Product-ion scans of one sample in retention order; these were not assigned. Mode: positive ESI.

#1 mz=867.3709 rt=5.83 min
95.989 (4)
162.046 (3)
184.067 (4)
222.075 (3)
271.140 (3)
279.890 (3)
307.037 (4)
338.838 (3)
339.161 (4)
350.165 (3)
377.993 (4)
388.876 (4)
419.237 (6)
428.232 (3)
437.194 (9)
451.245 (3)
453.165 (100)
453.299 (3)
454.170 (32)
455.165 (21)
455.961 (3)
456.172 (5)
456.233 (3)
510.720 (3)
529.067 (4)
555.693 (4)
560.850 (3)
581.079 (3)
605.535 (3)
667.087 (3)
669.390 (4)
694.115 (3)
740.166 (3)
755.113 (3)
765.274 (3)
805.961 (3)

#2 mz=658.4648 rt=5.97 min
129.101 (12)
134.999 (10)
206.050 (9)
244.260 (100)
245.238 (14)
245.264 (22)
247.100 (13)
279.110 (9)
333.993 (10)
338.126 (10)
349.006 (10)
371.195 (15)
391.177 (15)
413.872 (13)
413.953 (13)
416.079 (9)
421.889 (10)
437.193 (54)
437.243 (9)
438.200 (30)
440.171 (12)
446.041 (12)
452.196 (13)
459.078 (14)
468.320 (12)
529.122 (12)
547.040 (11)
549.102 (10)
565.167 (10)
572.083 (14)
573.010 (11)
582.111 (11)
587.283 (9)
621.270 (9)
653.157 (13)
656.263 (11)

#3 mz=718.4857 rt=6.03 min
220.125 (8)
256.257 (10)
257.251 (8)
267.315 (7)
269.990 (8)
277.747 (7)
299.316 (7)
303.277 (7)
304.283 (100)
304.965 (7)
305.287 (25)
306.289 (7)
336.224 (7)
372.875 (9)
386.145 (7)
410.031 (8)
415.155 (7)
416.898 (9)
437.192 (16)
438.197 (10)
463.142 (8)
490.358 (7)
493.150 (9)
497.209 (9)
499.250 (7)
511.116 (7)
521.156 (7)
543.128 (7)
549.191 (7)
558.115 (7)
606.231 (8)
620.527 (8)
623.155 (7)
625.250 (8)
656.361 (8)
681.267 (8)

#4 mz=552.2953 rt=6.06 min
99.076 (15)
110.070 (18)
119.081 (24)
121.057 (30)
124.991 (22)
133.098 (17)
135.054 (18)
135.087 (18)
136.060 (30)
137.002 (13)
137.076 (17)
139.045 (17)
140.066 (19)
141.106 (20)
147.057 (16)
208.138 (15)
216.120 (17)
225.042 (13)
285.174 (23)
289.940 (13)
300.966 (13)
302.008 (12)
325.192 (14)
338.137 (16)
349.920 (12)
386.274 (13)
402.068 (18)
405.968 (20)
415.208 (15)
425.806 (13)
437.198 (100)
438.190 (35)
489.170 (14)
491.135 (21)
493.153 (15)
531.132 (18)

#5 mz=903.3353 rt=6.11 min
119.080 (7)
125.007 (7)
159.071 (8)
185.002 (13)
236.795 (7)
240.128 (8)
269.069 (8)
281.129 (7)
312.162 (8)
312.309 (12)
367.882 (7)
415.256 (7)
416.208 (7)
421.979 (8)
453.672 (11)
471.167 (13)
481.218 (10)
488.159 (9)
489.134 (100)
489.250 (9)
490.142 (36)
490.198 (13)
490.252 (10)
491.025 (10)
491.135 (37)
491.996 (7)
492.125 (9)
494.310 (10)
507.147 (16)
509.142 (7)
510.142 (7)
634.229 (8)
735.346 (10)
780.556 (7)
833.645 (7)
867.370 (8)

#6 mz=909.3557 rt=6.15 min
186.022 (9)
333.191 (7)
345.195 (8)
352.133 (7)
401.147 (7)
415.202 (12)
437.193 (100)
437.271 (11)
438.194 (43)
438.371 (8)
439.199 (8)
440.817 (8)
455.164 (7)
489.129 (8)
490.144 (15)
491.132 (21)
492.132 (11)
493.125 (8)
493.369 (8)
495.154 (21)
496.150 (7)
496.237 (15)
497.148 (13)
498.144 (7)
499.164 (37)
499.221 (7)
500.162 (13)
509.147 (7)
511.143 (7)
581.061 (8)
607.141 (8)
681.231 (8)
732.896 (8)
770.774 (9)
864.114 (7)
865.610 (7)

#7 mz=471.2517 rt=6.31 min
83.012 (7)
89.048 (7)
100.987 (7)
101.059 (16)
117.108 (10)
120.960 (11)
122.896 (7)
149.128 (10)
153.045 (8)
165.125 (7)
173.071 (11)
176.055 (7)
176.984 (8)
180.055 (8)
183.997 (9)
195.001 (10)
216.167 (8)
224.884 (7)
234.223 (8)
247.179 (9)
250.185 (10)
271.017 (9)
290.940 (7)
311.259 (14)
323.177 (10)
328.037 (8)
333.228 (9)
391.178 (7)
409.693 (12)
413.204 (11)
426.270 (9)
431.217 (100)
431.274 (8)
432.227 (9)
447.185 (8)
468.845 (10)

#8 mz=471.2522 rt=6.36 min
109.094 (5)
119.080 (5)
121.097 (5)
125.145 (6)
140.064 (5)
145.998 (6)
168.029 (6)
176.987 (6)
178.123 (6)
194.999 (5)
207.027 (4)
215.046 (6)
226.179 (5)
270.879 (4)
286.895 (6)
299.254 (4)
303.235 (6)
308.356 (4)
311.254 (12)
317.208 (5)
327.170 (4)
344.966 (6)
391.153 (5)
413.207 (10)
416.131 (5)
416.281 (4)
429.167 (6)
430.358 (6)
431.216 (100)
432.217 (8)
432.266 (6)
433.295 (4)
447.177 (5)
457.232 (6)
457.329 (4)
469.344 (4)

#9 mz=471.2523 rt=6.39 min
120.959 (27)
123.114 (10)
140.062 (8)
145.993 (8)
162.044 (9)
176.987 (8)
184.075 (8)
194.997 (15)
233.023 (8)
240.033 (9)
246.903 (11)
285.140 (6)
285.173 (6)
287.063 (8)
292.820 (8)
295.005 (6)
299.264 (6)
311.259 (19)
332.161 (8)
332.306 (7)
350.861 (8)
368.210 (9)
408.201 (6)
411.150 (8)
413.200 (18)
413.234 (10)
413.289 (11)
427.337 (7)
431.218 (100)
431.287 (8)
432.175 (7)
445.248 (6)
447.205 (9)
448.181 (7)
460.860 (8)
468.380 (7)

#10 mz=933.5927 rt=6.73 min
124.011 (14)
161.020 (11)
162.051 (11)
184.067 (10)
216.062 (11)
245.219 (10)
266.130 (12)
293.215 (12)
305.083 (10)
313.188 (12)
313.271 (32)
314.283 (11)
339.289 (100)
339.329 (18)
340.291 (35)
425.978 (12)
429.073 (12)
433.231 (14)
436.282 (33)
437.194 (12)
437.284 (12)
454.291 (48)
455.293 (28)
456.306 (22)
476.274 (37)
480.306 (68)
481.321 (18)
488.339 (12)
525.280 (17)
551.177 (11)
571.736 (12)
637.191 (11)
661.801 (11)
724.166 (11)
779.352 (11)
899.291 (11)

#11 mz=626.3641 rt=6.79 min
86.052 (8)
95.078 (13)
108.075 (10)
122.018 (7)
128.068 (11)
136.075 (9)
153.126 (10)
154.083 (11)
172.094 (8)
182.904 (7)
190.117 (9)
193.086 (7)
224.059 (7)
234.049 (12)
250.225 (8)
264.242 (8)
308.092 (7)
308.291 (7)
316.147 (10)
326.103 (7)
327.342 (8)
339.288 (100)
340.291 (30)
351.189 (9)
363.101 (9)
411.211 (7)
427.197 (8)
467.270 (7)
480.237 (8)
481.304 (8)
507.160 (7)
530.129 (7)
554.325 (14)
555.343 (7)
572.121 (8)
572.332 (12)

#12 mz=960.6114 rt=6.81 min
107.961 (5)
120.076 (4)
121.078 (5)
184.129 (4)
216.062 (4)
219.099 (5)
275.208 (4)
282.117 (6)
308.294 (5)
339.291 (43)
339.340 (5)
340.292 (15)
349.240 (4)
350.177 (5)
379.262 (4)
419.255 (5)
420.371 (4)
439.278 (4)
449.254 (5)
462.296 (21)
463.215 (4)
463.302 (11)
464.319 (4)
478.162 (4)
478.279 (5)
479.196 (4)
480.309 (100)
480.708 (4)
481.310 (43)
482.311 (8)
503.286 (4)
524.268 (9)
537.150 (4)
580.137 (4)
736.295 (5)
960.598 (4)

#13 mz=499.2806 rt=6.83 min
85.091 (3)
90.101 (3)
97.097 (3)
120.964 (8)
123.070 (3)
135.107 (3)
138.907 (3)
145.996 (9)
151.113 (3)
164.004 (6)
176.992 (3)
184.068 (3)
185.868 (4)
195.001 (8)
244.038 (3)
269.180 (3)
313.273 (11)
317.247 (4)
326.767 (4)
339.231 (3)
339.289 (15)
340.296 (6)
355.176 (3)
364.973 (3)
379.282 (8)
441.237 (13)
442.259 (4)
457.205 (4)
459.248 (100)
460.247 (13)
475.215 (13)
476.224 (5)
478.254 (4)
484.282 (4)
496.324 (4)
497.364 (3)

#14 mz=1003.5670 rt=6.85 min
184.069 (9)
295.224 (9)
310.153 (8)
361.263 (10)
367.258 (9)
380.972 (9)
435.156 (9)
460.251 (11)
461.249 (7)
461.330 (10)
462.295 (16)
463.220 (8)
464.231 (8)
469.125 (7)
482.379 (10)
483.362 (8)
502.292 (19)
522.349 (18)
524.272 (100)
525.281 (13)
527.268 (7)
609.171 (13)
613.275 (10)
628.541 (7)
645.665 (8)
757.559 (8)
777.361 (7)
783.537 (8)
798.194 (8)
837.398 (10)
850.333 (7)
875.517 (7)
881.432 (10)
980.503 (9)
999.560 (13)
1003.567 (11)

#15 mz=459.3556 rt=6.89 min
133.100 (10)
135.001 (13)
145.101 (13)
149.016 (9)
160.076 (10)
165.010 (14)
179.783 (14)
184.078 (10)
185.137 (10)
193.083 (7)
194.930 (13)
207.961 (11)
215.925 (10)
218.130 (9)
225.119 (9)
228.115 (8)
233.187 (15)
245.154 (9)
267.117 (10)
287.950 (11)
291.072 (14)
297.997 (7)
330.961 (5)
337.195 (18)
342.884 (7)
353.204 (8)
357.006 (13)
358.947 (8)
376.237 (7)
397.810 (14)
403.197 (9)
404.223 (11)
459.356 (100)

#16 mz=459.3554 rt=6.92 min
86.088 (9)
91.051 (19)
101.067 (14)
118.078 (18)
121.097 (13)
123.074 (9)
139.055 (22)
147.115 (14)
147.156 (9)
164.926 (16)
184.070 (10)
185.002 (14)
185.129 (14)
215.055 (7)
218.961 (15)
246.163 (11)
253.997 (8)
260.167 (9)
265.265 (9)
268.076 (8)
275.099 (11)
281.073 (12)
283.206 (14)
285.993 (8)
286.208 (13)
315.073 (13)
322.719 (7)
327.163 (13)
337.282 (10)
359.180 (8)
365.203 (7)
404.207 (11)
417.251 (7)
418.275 (12)
447.285 (9)
459.354 (100)

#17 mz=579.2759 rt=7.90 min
87.972 (9)
134.030 (11)
136.080 (9)
171.014 (7)
205.064 (7)
210.185 (6)
211.195 (11)
239.919 (9)
247.106 (7)
253.133 (7)
253.262 (11)
263.158 (9)
265.271 (7)
292.290 (9)
309.205 (7)
320.876 (7)
338.243 (7)
362.920 (7)
364.892 (8)
397.121 (6)
405.079 (9)
419.500 (8)
421.983 (7)
437.196 (7)
446.314 (7)
477.923 (7)
494.482 (7)
499.761 (13)
500.281 (7)
529.196 (7)
560.221 (7)
562.251 (9)
576.417 (8)
576.468 (13)
577.415 (7)
579.274 (100)

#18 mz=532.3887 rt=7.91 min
100.074 (16)
125.089 (23)
135.112 (15)
162.842 (20)
175.035 (20)
177.064 (18)
197.978 (13)
226.144 (13)
227.206 (19)
235.143 (20)
255.018 (15)
264.152 (12)
279.160 (11)
311.057 (13)
313.311 (14)
337.202 (20)
342.324 (23)
342.917 (16)
356.931 (17)
358.239 (13)
365.670 (18)
365.967 (15)
379.053 (20)
380.281 (23)
388.258 (11)
388.853 (17)
395.265 (11)
409.069 (14)
415.228 (20)
419.099 (18)
446.293 (12)
449.179 (11)
481.437 (14)
517.355 (19)
530.143 (21)
532.390 (100)

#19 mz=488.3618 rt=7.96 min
140.069 (29)
142.059 (20)
144.924 (19)
179.069 (21)
181.104 (23)
184.974 (23)
195.144 (10)
202.843 (20)
225.072 (24)
226.089 (16)
227.149 (26)
247.106 (22)
257.921 (22)
282.815 (17)
321.150 (21)
346.189 (25)
366.214 (28)
486.287 (15)
488.361 (100)

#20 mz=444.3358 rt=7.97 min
80.978 (11)
93.065 (8)
109.096 (10)
133.068 (13)
149.016 (11)
154.994 (8)
157.097 (14)
160.036 (9)
161.127 (8)
162.064 (14)
176.145 (9)
177.056 (10)
195.022 (9)
215.008 (7)
218.194 (10)
237.992 (10)
253.174 (12)
253.272 (10)
259.056 (12)
269.112 (8)
276.873 (8)
278.967 (7)
281.130 (13)
282.154 (13)
297.171 (12)
297.243 (11)
303.149 (7)
325.210 (5)
366.405 (12)
367.768 (6)
379.212 (11)
401.682 (7)
439.200 (10)
442.393 (7)
444.337 (100)

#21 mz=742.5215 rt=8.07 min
86.086 (13)
97.091 (10)
101.092 (13)
133.081 (15)
138.044 (11)
139.059 (12)
144.061 (10)
145.094 (10)
146.980 (13)
165.169 (13)
180.180 (14)
184.070 (74)
194.827 (12)
211.091 (12)
267.263 (10)
276.107 (10)
341.299 (10)
351.182 (10)
368.931 (13)
388.244 (100)
389.251 (15)
391.204 (10)
413.403 (12)
420.094 (10)
455.329 (15)
463.416 (10)
523.227 (11)
527.226 (10)
538.145 (11)
551.508 (12)
556.894 (11)
602.526 (13)
603.540 (15)
604.587 (10)
605.541 (19)
681.474 (9)

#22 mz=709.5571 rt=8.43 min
86.090 (19)
113.939 (13)
160.028 (12)
166.157 (11)
181.123 (17)
182.018 (11)
184.071 (48)
185.074 (26)
198.146 (15)
233.020 (11)
246.083 (13)
259.165 (11)
297.178 (17)
319.027 (14)
325.253 (12)
327.134 (13)
333.230 (11)
353.265 (76)
354.268 (40)
364.084 (12)
369.303 (11)
376.323 (13)
378.334 (22)
379.281 (100)
379.352 (12)
380.288 (25)
381.289 (17)
387.225 (11)
401.172 (13)
435.168 (14)
450.339 (15)
453.153 (12)
523.460 (13)
550.506 (13)
566.549 (11)
706.423 (12)

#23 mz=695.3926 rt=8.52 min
147.108 (6)
162.048 (7)
173.069 (7)
180.071 (6)
184.070 (5)
190.092 (8)
197.171 (7)
210.999 (6)
239.061 (6)
243.973 (5)
251.088 (7)
254.251 (6)
279.090 (5)
283.284 (5)
319.070 (6)
321.200 (5)
335.205 (5)
337.166 (8)
337.195 (5)
339.162 (6)
356.158 (6)
377.318 (5)
378.303 (7)
392.201 (6)
401.152 (5)
415.167 (5)
441.026 (6)
465.185 (5)
476.378 (5)
478.350 (5)
491.962 (7)
549.345 (6)
550.235 (6)
553.252 (8)
581.532 (7)
695.392 (100)

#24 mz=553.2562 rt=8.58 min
83.043 (13)
95.080 (11)
119.083 (11)
135.110 (11)
140.067 (10)
168.035 (7)
183.092 (6)
184.135 (15)
195.111 (6)
210.183 (6)
212.950 (7)
217.033 (7)
247.256 (11)
249.110 (8)
260.110 (8)
275.195 (10)
278.168 (9)
335.267 (8)
357.202 (8)
365.994 (8)
379.286 (7)
382.315 (8)
408.294 (7)
419.182 (8)
420.193 (6)
433.267 (6)
437.404 (9)
471.233 (6)
477.320 (8)
485.414 (11)
490.121 (6)
505.412 (7)
534.500 (8)
550.613 (10)
551.462 (9)
553.255 (100)

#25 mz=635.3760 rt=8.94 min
184.072 (27)
192.035 (10)
205.080 (20)
225.102 (10)
229.095 (11)
233.075 (27)
249.098 (13)
250.172 (21)
250.244 (11)
250.867 (15)
251.094 (15)
251.173 (11)
252.103 (15)
252.270 (11)
264.270 (14)
269.098 (32)
283.290 (14)
291.082 (11)
293.226 (11)
348.138 (13)
349.147 (15)
403.204 (38)
463.228 (33)
464.232 (16)
479.337 (11)
506.011 (11)
515.331 (25)
561.506 (12)
572.394 (14)
573.402 (20)
575.362 (43)
576.322 (11)
576.362 (12)
632.416 (57)
633.413 (57)
635.377 (100)

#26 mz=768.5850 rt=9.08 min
105.007 (11)
123.112 (11)
124.084 (13)
124.991 (14)
131.067 (11)
133.065 (10)
146.001 (10)
146.977 (11)
164.001 (11)
171.789 (14)
178.117 (10)
184.071 (100)
186.077 (9)
192.001 (10)
195.002 (21)
204.089 (9)
242.110 (10)
327.221 (9)
328.221 (9)
362.292 (10)
366.134 (9)
385.330 (9)
386.235 (9)
430.272 (9)
452.264 (9)
564.540 (10)
570.515 (9)
575.330 (9)
575.497 (9)
602.590 (11)
606.546 (10)
624.515 (16)
627.545 (14)
707.480 (9)
725.517 (13)
768.590 (18)

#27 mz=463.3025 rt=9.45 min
101.060 (14)
102.058 (12)
113.062 (14)
129.069 (17)
132.061 (9)
135.054 (11)
141.049 (10)
157.082 (9)
184.069 (11)
184.880 (6)
197.000 (11)
197.056 (7)
211.973 (9)
212.097 (10)
264.262 (9)
265.093 (10)
267.324 (13)
294.149 (5)
295.118 (13)
296.150 (6)
351.174 (42)
352.179 (10)
404.179 (9)
407.306 (6)
421.277 (12)
426.199 (7)
458.831 (7)
460.237 (6)
463.304 (100)

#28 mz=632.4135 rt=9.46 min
102.070 (21)
105.064 (22)
123.074 (16)
144.054 (16)
184.064 (20)
205.084 (38)
211.096 (27)
223.096 (21)
249.075 (17)
251.088 (43)
252.084 (32)
252.905 (18)
255.123 (20)
261.120 (22)
264.275 (16)
285.156 (16)
288.132 (16)
289.243 (17)
290.136 (25)
308.150 (31)
325.159 (29)
326.164 (16)
344.789 (17)
351.249 (18)
357.070 (16)
361.267 (16)
457.291 (20)
460.253 (18)
464.302 (19)
518.291 (16)
519.293 (16)
570.401 (22)
572.392 (59)
630.403 (30)
630.545 (19)
632.413 (100)

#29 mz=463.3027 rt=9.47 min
73.963 (6)
78.031 (10)
97.103 (10)
110.053 (9)
113.057 (18)
113.958 (9)
131.157 (6)
141.051 (9)
142.078 (9)
143.068 (7)
149.123 (9)
157.053 (11)
172.066 (8)
176.057 (10)
181.075 (7)
182.085 (12)
201.055 (11)
250.171 (9)
272.071 (10)
299.048 (7)
336.195 (9)
351.176 (56)
352.179 (15)
360.942 (11)
377.140 (7)
385.169 (4)
390.878 (4)
407.237 (11)
421.101 (11)
422.305 (6)
457.431 (9)
463.302 (100)

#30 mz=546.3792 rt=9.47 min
120.054 (14)
135.075 (17)
135.091 (18)
139.073 (18)
151.073 (16)
161.056 (24)
165.049 (76)
165.070 (17)
167.070 (22)
179.067 (29)
181.082 (22)
183.064 (53)
184.893 (17)
186.076 (17)
189.049 (23)
201.075 (26)
207.062 (32)
209.072 (27)
214.038 (14)
225.073 (64)
241.124 (19)
265.076 (15)
265.140 (36)
324.131 (18)
355.209 (15)
377.196 (15)
378.198 (16)
388.328 (15)
432.224 (21)
434.247 (15)
437.216 (22)
487.219 (15)
489.310 (18)
543.434 (30)
544.356 (31)
546.377 (100)

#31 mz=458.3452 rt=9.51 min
81.067 (11)
82.056 (15)
101.070 (12)
109.060 (56)
110.066 (16)
113.060 (13)
114.085 (10)
125.056 (14)
135.043 (29)
137.052 (11)
141.048 (26)
148.006 (7)
153.052 (18)
155.065 (12)
157.045 (21)
167.026 (12)
176.062 (12)
181.045 (100)
182.046 (17)
184.883 (10)
191.105 (13)
199.057 (16)
211.950 (11)
219.211 (13)
227.017 (10)
246.950 (7)
273.200 (8)
314.273 (11)
316.161 (11)
326.178 (5)
339.066 (9)
353.335 (7)
355.104 (9)
410.337 (8)
421.383 (7)
448.286 (7)

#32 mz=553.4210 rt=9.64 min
107.048 (11)
162.121 (11)
163.110 (21)
174.123 (38)
177.123 (14)
179.103 (27)
180.134 (15)
180.161 (11)
181.120 (32)
190.119 (23)
192.133 (12)
202.121 (14)
204.133 (47)
205.139 (15)
206.114 (19)
208.131 (32)
208.167 (13)
209.117 (11)
216.097 (24)
218.115 (19)
218.227 (11)
234.111 (79)
235.066 (13)
235.117 (22)
236.127 (100)
237.128 (12)
248.125 (11)
249.129 (11)
252.116 (12)
254.135 (73)
257.054 (11)
265.125 (13)
276.121 (53)
277.128 (14)
550.620 (17)
551.630 (15)

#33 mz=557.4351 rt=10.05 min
54.067 (10)
101.064 (12)
131.060 (7)
132.097 (13)
184.094 (15)
185.115 (11)
213.132 (9)
221.131 (11)
224.014 (9)
241.121 (7)
254.279 (13)
260.818 (13)
279.026 (11)
283.263 (11)
289.094 (9)
294.244 (7)
301.293 (10)
308.129 (11)
312.284 (11)
321.078 (11)
324.908 (12)
328.206 (10)
331.307 (11)
346.981 (18)
389.335 (7)
413.273 (8)
441.330 (12)
443.241 (10)
466.287 (8)
468.294 (10)
497.408 (8)
507.289 (12)
517.490 (9)
555.417 (9)
555.563 (11)
557.437 (100)

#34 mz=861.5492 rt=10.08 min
149.057 (5)
219.169 (9)
267.121 (6)
381.142 (6)
415.175 (86)
416.179 (18)
417.171 (6)
471.236 (60)
472.238 (18)
473.242 (8)
527.300 (100)
528.301 (24)
529.306 (6)
563.225 (19)
564.228 (8)
581.240 (33)
582.241 (12)
583.240 (6)
583.368 (13)
584.362 (6)
619.289 (21)
620.298 (20)
637.299 (12)
638.304 (10)
675.350 (15)
676.356 (12)
677.355 (9)
693.355 (8)
694.364 (14)
731.415 (24)
732.410 (10)
787.489 (6)
788.478 (6)
858.526 (9)
859.531 (6)
861.549 (7)

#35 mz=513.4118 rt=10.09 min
86.090 (4)
101.066 (4)
132.868 (3)
133.098 (4)
139.069 (3)
163.108 (5)
201.092 (4)
203.138 (3)
206.116 (3)
210.145 (4)
219.171 (3)
226.245 (3)
244.261 (4)
251.119 (3)
256.280 (4)
257.794 (2)
257.944 (3)
283.260 (2)
284.281 (4)
301.166 (2)
308.855 (3)
370.365 (3)
399.688 (2)
433.221 (5)
458.367 (3)
468.397 (3)
478.101 (4)
480.408 (3)
487.321 (4)
510.254 (3)
510.550 (3)
510.829 (3)
511.281 (3)
511.386 (4)
511.440 (2)
513.411 (100)

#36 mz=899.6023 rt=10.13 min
117.090 (12)
131.041 (7)
154.121 (11)
175.138 (9)
184.070 (12)
185.077 (8)
207.989 (8)
213.231 (10)
219.168 (26)
275.195 (11)
279.226 (10)
283.206 (7)
305.987 (9)
306.206 (7)
330.168 (9)
331.144 (10)
375.150 (8)
533.765 (8)
591.278 (9)
591.414 (8)
600.508 (7)
612.540 (7)
614.505 (8)
616.473 (9)
617.426 (9)
621.196 (7)
643.343 (7)
652.603 (7)
664.411 (7)
708.461 (7)
715.664 (8)
729.434 (11)
756.563 (14)
770.575 (7)
895.629 (13)
899.597 (100)

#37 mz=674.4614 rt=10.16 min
101.066 (15)
149.055 (13)
164.104 (13)
187.149 (13)
220.129 (12)
224.097 (13)
226.072 (15)
252.267 (15)
255.088 (13)
267.139 (13)
279.088 (13)
293.164 (16)
294.138 (30)
295.136 (17)
296.141 (16)
312.145 (13)
325.271 (13)
335.216 (32)
336.213 (14)
361.221 (15)
370.361 (12)
376.769 (16)
391.284 (28)
421.248 (27)
459.274 (13)
477.320 (24)
482.344 (14)
536.314 (14)
562.328 (13)
565.282 (17)
635.020 (18)
671.482 (22)
671.620 (15)
672.448 (22)
672.563 (15)
674.463 (100)

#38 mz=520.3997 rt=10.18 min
45.986 (16)
95.082 (16)
123.114 (17)
133.094 (16)
141.158 (12)
150.096 (24)
158.961 (12)
176.070 (18)
188.105 (12)
191.102 (34)
205.138 (11)
208.134 (21)
209.114 (14)
232.131 (28)
237.128 (11)
248.032 (13)
250.141 (100)
250.895 (13)
251.146 (30)
254.241 (13)
260.132 (15)
270.316 (12)
278.136 (42)
279.138 (25)
295.108 (11)
296.149 (15)
297.163 (17)
322.209 (11)
323.202 (11)
325.253 (12)
337.103 (11)
408.272 (36)
431.221 (11)
478.305 (16)
480.817 (12)
520.402 (53)

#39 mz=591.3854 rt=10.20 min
106.080 (9)
133.091 (9)
137.062 (10)
149.055 (15)
167.065 (10)
179.096 (11)
182.893 (10)
195.061 (10)
197.112 (10)
210.251 (9)
211.056 (33)
213.074 (35)
213.103 (10)
214.072 (10)
247.090 (11)
269.136 (15)
310.303 (9)
325.227 (9)
367.136 (19)
368.143 (10)
371.153 (12)
419.240 (27)
419.434 (11)
421.244 (13)
438.379 (9)
445.416 (10)
479.261 (37)
480.271 (10)
481.294 (12)
531.362 (22)
533.383 (9)
545.349 (11)
588.556 (13)
589.419 (20)
589.559 (13)
591.386 (100)

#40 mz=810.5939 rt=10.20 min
60.076 (9)
86.091 (14)
87.041 (10)
90.865 (13)
101.982 (11)
110.016 (9)
126.997 (9)
139.970 (11)
144.106 (18)
146.978 (19)
148.980 (10)
184.070 (100)
190.040 (10)
207.996 (25)
231.162 (9)
233.174 (9)
264.265 (12)
274.190 (13)
323.291 (9)
329.251 (13)
334.179 (10)
360.255 (9)
381.126 (10)
389.253 (14)
407.005 (9)
467.266 (9)
503.308 (10)
505.310 (9)
505.393 (10)
605.554 (19)
627.520 (33)
749.507 (11)
751.526 (11)
753.591 (10)
807.522 (17)
810.589 (55)

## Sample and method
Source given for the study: Homo sapiens
Acquired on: maXis
Preparation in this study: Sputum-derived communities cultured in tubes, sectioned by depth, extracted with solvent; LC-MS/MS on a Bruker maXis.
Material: sputum culture section
Data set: 3D WinCF Tubes
Repository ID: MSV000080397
